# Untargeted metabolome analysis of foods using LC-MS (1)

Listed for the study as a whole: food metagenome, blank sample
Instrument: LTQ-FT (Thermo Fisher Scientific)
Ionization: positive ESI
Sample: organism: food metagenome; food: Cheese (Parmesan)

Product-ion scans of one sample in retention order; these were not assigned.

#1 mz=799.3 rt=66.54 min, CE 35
[406.0] 100
[768.5] 95
[784.9] 94
[778.8] 87
[786.2] 71
[780.0] 57
[710.2] 50
[713.3] 49
[771.5] 45
[783.7] 42
[550.4] 42

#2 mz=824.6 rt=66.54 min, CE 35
[810.5] 100
[811.6] 57
[813.8] 45
[803.3] 35
[755.6] 30
[804.0] 30
[795.0] 29
[792.6] 25
[808.9] 25
[406.2] 23
[796.9] 23
[809.9] 20

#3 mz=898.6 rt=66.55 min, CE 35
[810.6] 100
[881.2] 84
[874.5] 76
[863.2] 47
[858.1] 43
[868.7] 38
[831.2] 33
[835.6] 31
[834.6] 31
[848.4] 28
[837.6] 28
[809.9] 28
[859.5] 27
[869.6] 26
[821.3] 24
[861.8] 23
[743.2] 22
[864.5] 21
[875.3] 19
[883.2] 19
[718.1] 19
[788.2] 19
[713.8] 17
[882.5] 17
[842.0] 16
[768.5] 15
[692.8] 15
[770.4] 14
[802.9] 14
[755.2] 14
[811.6] 14
[812.6] 13
[846.5] 13
[813.5] 12
[774.7] 12
[843.7] 12

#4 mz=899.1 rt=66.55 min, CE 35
[810.6] 100
[881.1] 94
[864.7] 61
[811.5] 47
[869.3] 41
[883.0] 38
[863.1] 34
[875.9] 33
[835.4] 30
[830.8] 22
[812.7] 22
[876.9] 22
[836.5] 21
[803.1] 21
[848.1] 18
[870.6] 17
[855.6] 16
[859.2] 15
[883.9] 15
[831.5] 15
[780.7] 14
[821.3] 14
[858.1] 14
[837.7] 14
[887.9] 13
[713.4] 13
[691.1] 13
[853.9] 13
[406.0] 12
[873.8] 11
[696.2] 11
[871.3] 11
[701.7] 9
[769.1] 9
[843.9] 9
[765.6] 9

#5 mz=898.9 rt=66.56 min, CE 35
[810.6] 100
[882.9] 78
[811.6] 42
[881.1] 39
[864.4] 37
[859.1] 32
[878.6] 31
[869.4] 29
[835.7] 26
[405.8] 25
[667.6] 23
[874.3] 23

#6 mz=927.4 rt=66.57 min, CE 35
[880.3] 100
[903.0] 62
[908.8] 49
[909.4] 48
[818.8] 45
[883.0] 34
[811.4] 33
[826.3] 30
[890.8] 25

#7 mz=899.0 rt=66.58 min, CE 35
[810.6] 100
[864.9] 83
[881.1] 66
[882.7] 64
[811.6] 40
[870.1] 35
[874.6] 29
[739.3] 29
[878.8] 26
[869.2] 25
[831.1] 23
[858.9] 23
[887.3] 22

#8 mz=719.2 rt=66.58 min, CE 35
[709.3] 100
[707.4] 81
[706.7] 44
[705.3] 39
[704.3] 16
[685.7] 14
[683.6] 13
[697.8] 10
[658.8] 9
[692.0] 9
[694.6] 8
[689.5] 7
[696.2] 7

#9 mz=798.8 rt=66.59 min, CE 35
[746.1] 100
[781.4] 95
[788.1] 91
[771.3] 72
[763.6] 68
[701.8] 63
[779.5] 53
[783.3] 51

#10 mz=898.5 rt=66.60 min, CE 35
[810.5] 100
[881.2] 79
[760.0] 47
[883.2] 45
[874.7] 39
[865.2] 38
[862.2] 38
[885.6] 38
[835.5] 37
[870.0] 34
[844.1] 33
[739.3] 30

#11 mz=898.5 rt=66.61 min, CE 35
[810.6] 100
[863.0] 57
[874.9] 48
[805.2] 47
[788.3] 47
[811.4] 40
[883.0] 39
[866.3] 38
[869.4] 38
[881.1] 34
[862.2] 32
[885.4] 31
[820.9] 28
[827.3] 27

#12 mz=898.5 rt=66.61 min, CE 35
[881.3] 100
[861.9] 95
[883.1] 85
[859.6] 84
[810.6] 74
[848.2] 60
[867.4] 59
[835.2] 56
[874.8] 51
[864.5] 47
[858.1] 47
[863.3] 44
[667.5] 43
[768.6] 43

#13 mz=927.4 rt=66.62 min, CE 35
[880.9] 100
[892.7] 92
[818.8] 81
[908.4] 75
[898.9] 71
[779.1] 70
[881.9] 70
[903.4] 70
[888.3] 62
[840.0] 54
[913.9] 51
[874.9] 49

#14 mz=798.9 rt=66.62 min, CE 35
[781.5] 100
[784.3] 99
[779.9] 99
[759.3] 84
[785.2] 74
[739.3] 66
[770.9] 60
[667.6] 59

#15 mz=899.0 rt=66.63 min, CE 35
[810.7] 100
[809.9] 90
[879.0] 77
[882.9] 76
[870.7] 75
[864.8] 70
[874.6] 64
[869.5] 60
[811.6] 60
[861.8] 59
[888.0] 57
[862.5] 49

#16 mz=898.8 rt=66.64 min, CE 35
[810.7] 100
[864.5] 61
[874.4] 59
[875.1] 58
[835.4] 51
[858.2] 39
[871.4] 33
[883.0] 33
[820.1] 29

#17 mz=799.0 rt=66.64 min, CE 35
[787.9] 100
[781.5] 73
[783.4] 58
[769.3] 38
[767.3] 36
[732.1] 32

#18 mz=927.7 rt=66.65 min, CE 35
[880.4] 100
[810.8] 74
[819.1] 60
[839.8] 56
[811.6] 55
[881.6] 46
[903.2] 42
[914.0] 42
[908.7] 40
[915.3] 38
[863.9] 35
[882.5] 32
[740.6] 30
[859.2] 27
[820.0] 25
[906.1] 24
[850.8] 24
[809.2] 23
[850.1] 23
[788.2] 22
[783.5] 21
[814.7] 21
[847.9] 20
[790.2] 19
[812.8] 19
[706.4] 18
[900.7] 18
[808.4] 18
[845.7] 18
[692.2] 17
[895.0] 17
[856.3] 17
[878.6] 16
[792.4] 16
[759.8] 15
[883.1] 15

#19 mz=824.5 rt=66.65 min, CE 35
[810.7] 100
[809.0] 55
[811.6] 49
[807.8] 42
[795.1] 41
[793.2] 32
[778.1] 32
[812.5] 27
[792.2] 26
[774.8] 24
[781.7] 20

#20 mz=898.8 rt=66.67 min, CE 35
[810.7] 100
[861.8] 87
[858.0] 69
[870.5] 66
[871.6] 63
[835.2] 58

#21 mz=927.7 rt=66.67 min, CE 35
[908.5] 100
[810.6] 91
[909.2] 77
[892.8] 77
[881.1] 73
[818.8] 65
[880.4] 61
[917.6] 54
[890.4] 50
[859.8] 50
[902.9] 50
[914.4] 46
[878.4] 43
[811.6] 39
[881.8] 38
[900.6] 36
[911.1] 36
[837.6] 35
[582.6] 32
[772.8] 31
[845.1] 31
[863.3] 31
[913.0] 30
[874.1] 29
[856.5] 28
[819.6] 27
[903.8] 27
[883.1] 27
[753.4] 23
[755.6] 23
[734.9] 23
[685.4] 23
[848.3] 22
[769.7] 22
[821.2] 21
[906.6] 21

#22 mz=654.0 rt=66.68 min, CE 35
[634.0] 100
[636.0] 78
[636.9] 52
[638.7] 44
[644.7] 37
[625.1] 31
[551.0] 31

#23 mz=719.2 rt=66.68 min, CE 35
[707.3] 100
[709.4] 52
[703.3] 21
[701.7] 20
[685.3] 17
[692.1] 13
[696.6] 12

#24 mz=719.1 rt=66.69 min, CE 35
[709.3] 100
[707.3] 99
[705.4] 22
[708.3] 17
[686.0] 15
[704.3] 13
[406.0] 11

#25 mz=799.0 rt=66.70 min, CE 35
[787.8] 100
[406.0] 85
[779.0] 77
[781.5] 53
[712.8] 50
[780.7] 45
[785.1] 42
[771.3] 41
[769.1] 41

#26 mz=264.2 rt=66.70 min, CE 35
[166.0] 100
[246.0] 28
[218.0] 9
[120.0] 6

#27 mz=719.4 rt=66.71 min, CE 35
[709.3] 100
[707.7] 33
[707.1] 31
[705.3] 28
[698.5] 26
[706.1] 18
[693.9] 14
[696.4] 12
[665.0] 12
[406.0] 10

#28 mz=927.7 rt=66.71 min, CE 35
[880.4] 100
[908.5] 93
[892.5] 88
[818.8] 65
[914.2] 63
[810.6] 61
[902.9] 48
[909.3] 44
[882.6] 32
[890.5] 27
[860.0] 26
[811.7] 26
[911.0] 25
[643.9] 25
[848.1] 24
[820.5] 24
[886.6] 24
[876.6] 22
[857.2] 22
[883.4] 22
[819.8] 20
[874.3] 20
[790.8] 19
[911.8] 19
[869.3] 17
[755.7] 17
[778.1] 17
[837.8] 17
[881.4] 17
[713.9] 16
[901.9] 15
[776.7] 15
[900.0] 15
[736.6] 14
[888.2] 14
[727.5] 14

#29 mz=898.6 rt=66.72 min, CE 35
[835.2] 100
[874.7] 86
[882.7] 78
[883.3] 77
[870.4] 72
[884.5] 70
[831.6] 63
[810.7] 58

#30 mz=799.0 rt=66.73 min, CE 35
[783.5] 100
[782.0] 65
[768.9] 62
[788.1] 59
[406.0] 52
[771.4] 43
[775.5] 39
[718.4] 35

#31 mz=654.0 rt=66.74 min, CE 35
[636.3] 100
[638.7] 56
[550.3] 49
[515.1] 47

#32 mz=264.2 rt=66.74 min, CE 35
[166.1] 100
[246.0] 23
[217.9] 8
[119.9] 3

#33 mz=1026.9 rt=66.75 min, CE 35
[960.5] 100
[906.3] 56
[1001.4] 48
[985.4] 37
[1011.0] 35
[810.5] 31
[1012.1] 31
[945.2] 26
[992.2] 26

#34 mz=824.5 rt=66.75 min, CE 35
[810.5] 100
[795.2] 60
[809.6] 44
[811.6] 39
[801.9] 32
[734.8] 29
[814.3] 28
[799.8] 26
[405.9] 26

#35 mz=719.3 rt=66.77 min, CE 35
[707.3] 100
[709.4] 50
[705.3] 28
[706.5] 20
[406.0] 16
[708.7] 15
[698.0] 10
[573.3] 9
[693.0] 9
[701.8] 8
[554.6] 8

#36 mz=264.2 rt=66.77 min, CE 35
[166.0] 100
[246.0] 32
[217.9] 13
[120.1] 3

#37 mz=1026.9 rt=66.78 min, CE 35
[1008.6] 100
[1006.5] 86
[1001.4] 74
[985.5] 70
[992.4] 37
[1009.5] 34
[923.8] 33
[1002.3] 30
[960.4] 30
[1003.2] 27
[949.3] 27
[1004.4] 27
[914.4] 24
[990.1] 24

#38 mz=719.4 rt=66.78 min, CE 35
[707.3] 100
[709.2] 36
[705.3] 28
[708.0] 20
[696.0] 16
[405.9] 14
[710.2] 12
[526.6] 8
[675.2] 7

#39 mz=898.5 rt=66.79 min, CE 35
[880.9] 100
[810.5] 99
[874.4] 61
[811.5] 55
[882.8] 54
[835.2] 49
[869.1] 40
[830.9] 37
[861.7] 34
[812.7] 29
[805.2] 28
[885.3] 28

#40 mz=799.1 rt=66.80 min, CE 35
[781.6] 100
[785.1] 96
[713.6] 60
[769.2] 56
[779.4] 47
[786.0] 44
[406.0] 44
